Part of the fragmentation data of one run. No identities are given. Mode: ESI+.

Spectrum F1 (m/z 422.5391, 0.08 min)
ProductMz|Int.
131.0014|76
149.0117|100
167.0231|24
221.0339|21
223.0465|19

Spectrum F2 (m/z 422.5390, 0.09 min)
ProductMz|Int.
112.9902|17
131.0002|87
149.0106|100
167.0214|72
221.0322|17
353.9559|28

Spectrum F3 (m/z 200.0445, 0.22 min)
ProductMz|Int.
84.9602|28
86.9937|26
103.0237|18
105.0029|41
113.0087|27
121.0348|17
131.0181|100
133.0333|18
144.9825|13
149.0285|67
151.0452|20
162.9937|48
163.9942|13
177.0221|14

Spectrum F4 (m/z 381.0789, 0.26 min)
ProductMz|Int.
129.0292|5
156.0363|6
157.0417|4
165.0410|5
166.9503|17
168.9480|3
171.0425|7
193.0544|6
194.0679|5
196.9427|3
202.0594|100
203.0617|3
333.0436|7
381.0794|18

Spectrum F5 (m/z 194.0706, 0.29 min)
ProductMz|Int.
101.0082|64
103.0311|28
113.0091|20
119.0188|100
131.0184|43
133.0334|49
137.0279|43
139.0233|27
143.0190|43
145.0348|45
149.0282|24
157.0345|59
161.0284|56
175.0433|50

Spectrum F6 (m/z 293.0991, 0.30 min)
ProductMz|Int.
111.0207|5
120.0254|16
129.0307|29
134.0225|5
138.0357|17
141.0302|7
147.0311|8
150.0365|10
156.0364|23
165.0415|11
171.0412|16
193.0548|14
202.0597|100
239.0432|11

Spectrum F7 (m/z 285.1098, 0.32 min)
ProductMz|Int.
133.0412|12
142.0470|13
148.0467|15
157.0350|10
157.0509|9
163.0511|12
175.0456|10
185.0657|18
194.0706|100
195.0701|17
202.0591|13
205.0552|9
223.0657|25
241.0764|15

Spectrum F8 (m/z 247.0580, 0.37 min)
ProductMz|Int.
98.9751|14
110.9756|37
128.9858|44
129.0320|15
131.0015|14
138.0540|19
146.9956|32
149.0671|26
156.9797|41
165.0070|25
174.9905|73
177.0608|14
193.0007|100
211.0125|13

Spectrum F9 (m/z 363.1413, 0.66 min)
ProductMz|Int.
86.0354|6
113.0700|5
141.0639|3
175.0337|3
186.0228|3
205.0670|4
205.0993|4
207.0139|4
239.0394|4
260.1020|25
278.1140|35
279.1161|6
304.0923|100
305.0936|19

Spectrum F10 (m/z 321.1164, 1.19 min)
ProductMz|Int.
116.9628|12
134.9746|12
146.9744|19
148.9888|47
150.9678|10
159.0104|11
164.9838|100
174.9868|9
177.0188|18
205.0143|29
206.9943|19
219.0213|8
231.0273|9
261.0395|20

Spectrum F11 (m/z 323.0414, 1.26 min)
ProductMz|Int.
116.9623|12
134.9734|11
145.0859|8
146.9736|20
148.9890|36
159.0094|7
164.9830|100
176.9872|7
177.0188|11
187.0040|8
205.0138|19
206.9943|11
231.0308|8
261.0433|22

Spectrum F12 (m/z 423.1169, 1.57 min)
ProductMz|Int.
131.0011|5
149.0118|5
167.0223|4
185.0116|17
193.0030|5
203.0219|49
221.0323|100
222.0359|8
239.0435|18
249.0269|7
277.0587|64
278.0613|6
331.0692|9
349.0781|4

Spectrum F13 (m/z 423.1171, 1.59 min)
ProductMz|Int.
149.0117|4
167.0218|4
185.0122|16
193.0025|6
203.0220|43
221.0324|100
222.0370|5
239.0430|23
249.0280|9
267.0360|5
277.0588|76
278.0608|7
331.0714|9
349.0808|4

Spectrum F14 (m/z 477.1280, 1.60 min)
ProductMz|Int.
123.0435|5
164.9840|9
185.0109|13
202.0423|5
203.0220|45
221.0321|100
222.0355|7
239.0436|21
254.9933|7
257.0324|6
311.0197|7
329.0305|13
331.0689|37
349.0799|19

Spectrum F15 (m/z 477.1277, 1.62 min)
ProductMz|Int.
123.0437|7
164.9832|16
185.0118|16
203.0224|47
221.0327|100
222.0368|8
239.0434|27
254.9943|14
257.0350|7
293.0319|12
311.0213|10
329.0316|25
331.0696|36
349.0800|18

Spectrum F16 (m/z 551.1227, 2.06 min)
ProductMz|Int.
135.0435|11
145.0277|7
163.0378|100
164.0434|6
219.0348|4
295.0608|5
303.0739|7
367.1394|5
374.0765|6
377.0831|4
382.0726|4
406.0797|5
411.0560|8
429.0678|7

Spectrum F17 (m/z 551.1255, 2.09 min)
ProductMz|Int.
135.0443|5
145.0295|4
163.0387|100
164.0419|14
231.0183|4
273.0220|4
295.0585|4
303.0727|3
307.0774|4
319.0466|3
391.0872|5
405.0728|4
411.0579|4
429.0735|10

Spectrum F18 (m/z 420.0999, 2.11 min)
ProductMz|Int.
117.0322|5
130.9991|6
135.0448|11
145.0283|9
162.0371|5
163.0388|100
164.0425|11
203.0238|6
249.0311|6
250.0527|11
267.0357|4
273.0277|7
317.0557|4
411.0599|7

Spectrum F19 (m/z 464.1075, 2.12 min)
ProductMz|Int.
135.0438|11
145.0283|6
163.0384|100
164.0418|13
231.0138|6
249.0390|7
395.0900|7
411.0591|7
429.0704|12

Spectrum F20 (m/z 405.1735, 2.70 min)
ProductMz|Int.
123.0767|3
147.0445|9
148.0455|4
194.0407|3
207.1354|3
267.0374|4
273.1301|7
405.1731|100

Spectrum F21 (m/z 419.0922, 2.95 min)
ProductMz|Int.
115.0384|11
123.1158|28
131.0009|12
145.0490|42
159.0639|19
202.1066|100
203.1106|16
216.1220|59
231.0182|11
279.0649|12
295.0594|47
297.0748|17
323.0550|65
416.2275|20

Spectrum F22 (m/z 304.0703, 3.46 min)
ProductMz|Int.
107.0475|100
137.0206|25
153.0172|67
158.9945|20
175.0331|23
201.0553|20
206.9952|28
219.0161|22
225.0047|28
229.0487|46
243.0175|43
247.0579|24
257.0420|32
261.0234|32

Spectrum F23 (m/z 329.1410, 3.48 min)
ProductMz|Int.
84.0802|8
86.9903|30
105.0002|100
117.0348|11
139.1106|21
145.0327|19
145.0473|20
149.0256|14
159.0610|10
163.0401|13
164.9842|9
165.0896|12
202.1083|19
216.1226|19

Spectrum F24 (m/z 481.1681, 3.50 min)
ProductMz|Int.
133.1027|8
135.0765|6
137.0594|6
281.1147|9
297.1121|7
304.0728|8
317.0667|20
318.0354|21
333.0579|100
334.0575|13
481.1645|44

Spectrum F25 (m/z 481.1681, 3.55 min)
ProductMz|Int.
127.0355|1
186.0658|2
215.0516|1
229.0653|2
237.0277|2
258.0765|3
302.0400|2
317.0657|45
318.0679|7
319.0672|1
349.1264|1
383.1050|1
440.1302|2
481.1685|100

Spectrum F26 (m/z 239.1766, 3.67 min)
ProductMz|Int.
111.0569|23
120.0608|25
129.0676|31
157.0530|27
161.0484|20
175.0635|47
185.0847|24
189.0791|40
193.0741|100
203.0942|60
207.0909|42
219.0895|20
221.1048|99
222.1084|15

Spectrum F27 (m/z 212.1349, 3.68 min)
ProductMz|Int.
69.0714|10
75.0110|8
84.0155|12
93.0205|64
98.9746|8
112.9925|8
131.0004|56
147.0294|6
148.0745|31
149.0116|100
167.0224|45
175.0639|7
193.0740|7
203.0978|11

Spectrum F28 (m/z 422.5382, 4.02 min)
ProductMz|Int.
107.0505|21
131.0014|99
145.0508|15
149.0111|100
167.0214|72
203.0216|18
221.0334|36
277.0598|15

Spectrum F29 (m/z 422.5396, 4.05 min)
ProductMz|Int.
131.0018|90
149.0126|100
158.9944|16
167.0246|32
202.1104|18
221.0317|18
277.0599|15

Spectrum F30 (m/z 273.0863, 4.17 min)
ProductMz|Int.
130.0163|10
130.0646|100
131.0002|16
131.0685|10
132.0800|8
148.0270|10
149.0111|23
159.0911|33
167.0228|9
170.0606|18
202.0374|10
220.0485|15
227.0697|11
255.0646|32

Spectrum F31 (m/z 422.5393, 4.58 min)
ProductMz|Int.
130.9994|84
149.0113|91
167.0212|100
202.1056|19
221.0316|23
223.0484|36
237.0298|23
265.0665|22
415.9742|25

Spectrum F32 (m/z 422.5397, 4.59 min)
ProductMz|Int.
98.9726|24
112.9883|17
131.0028|86
149.0114|100
167.0224|66
189.0075|18
239.0464|22
241.0602|17
329.9549|17
393.9735|17

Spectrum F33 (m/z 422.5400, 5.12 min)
ProductMz|Int.
100.9899|20
131.0017|95
133.0644|52
149.0116|100
167.0227|65
221.0354|59
239.0444|26
371.1015|20

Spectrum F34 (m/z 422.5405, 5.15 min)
ProductMz|Int.
98.9744|20
131.0022|100
149.0110|81
167.0208|33
177.0091|27
202.1053|22
221.0307|27
223.0458|32
239.0410|17
257.0615|18
277.0593|20
279.0331|17
319.0013|20

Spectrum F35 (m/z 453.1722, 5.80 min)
ProductMz|Int.
234.4922|5
453.1688|100

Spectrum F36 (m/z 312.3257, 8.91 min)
ProductMz|Int.
88.0741|18
312.3264|100

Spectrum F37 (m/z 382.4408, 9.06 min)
ProductMz|Int.
203.0498|9
382.4420|100

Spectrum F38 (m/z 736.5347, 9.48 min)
ProductMz|Int.
205.0672|3
736.5344|100

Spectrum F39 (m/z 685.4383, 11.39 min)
ProductMz|Int.
135.0042|8
179.0298|9
236.9831|5
270.9807|6
685.4368|100

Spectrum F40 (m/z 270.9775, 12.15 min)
ProductMz|Int.
124.0838|7
135.0027|100
148.0874|11
158.1892|8
172.0858|5
189.1163|6
205.0673|5
213.1152|6
230.1401|28
231.1457|5
269.1649|5

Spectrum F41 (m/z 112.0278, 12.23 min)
ProductMz|Int.
56.9678|29
57.9371|100
59.9319|74
74.9392|25
88.0042|36
89.0039|26
93.0186|32
97.0108|82
98.0051|59
101.9487|72
102.9552|65
103.9444|49
104.9521|39
106.0153|71

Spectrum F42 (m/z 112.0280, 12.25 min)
ProductMz|Int.
56.9684|68
57.9373|69
59.9327|100
72.9388|67
87.0053|37
92.9457|40
93.0206|65
97.0103|70
98.0078|85
99.9481|66
100.9472|36
101.9466|100
102.9560|54
103.9412|40

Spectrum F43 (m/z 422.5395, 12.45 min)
ProductMz|Int.
98.9744|24
112.9885|20
118.9973|19
131.0033|81
149.0111|100
153.0063|18
167.0225|68
179.8811|18
202.1081|22
247.9052|40
267.9604|18
289.9431|24
310.9318|18
415.9850|22

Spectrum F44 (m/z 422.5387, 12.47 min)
ProductMz|Int.
131.0012|83
149.0119|100
167.0215|30
247.9068|17
252.8514|12
393.9764|14
415.9702|12

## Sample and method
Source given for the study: food metagenome
MS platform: maXis
Sample: time: day 15 of fermentation; method: C18 reverse phase, positive ESI, maXis Impact HD; extract: methanol; latitude and longitude as deposited: 33.07 N, 116.59 W; material: supernatant from fermenting juice; strain: apple variety Fuji
Dataset: GFOP - Food - Plate1-26;28
Accession: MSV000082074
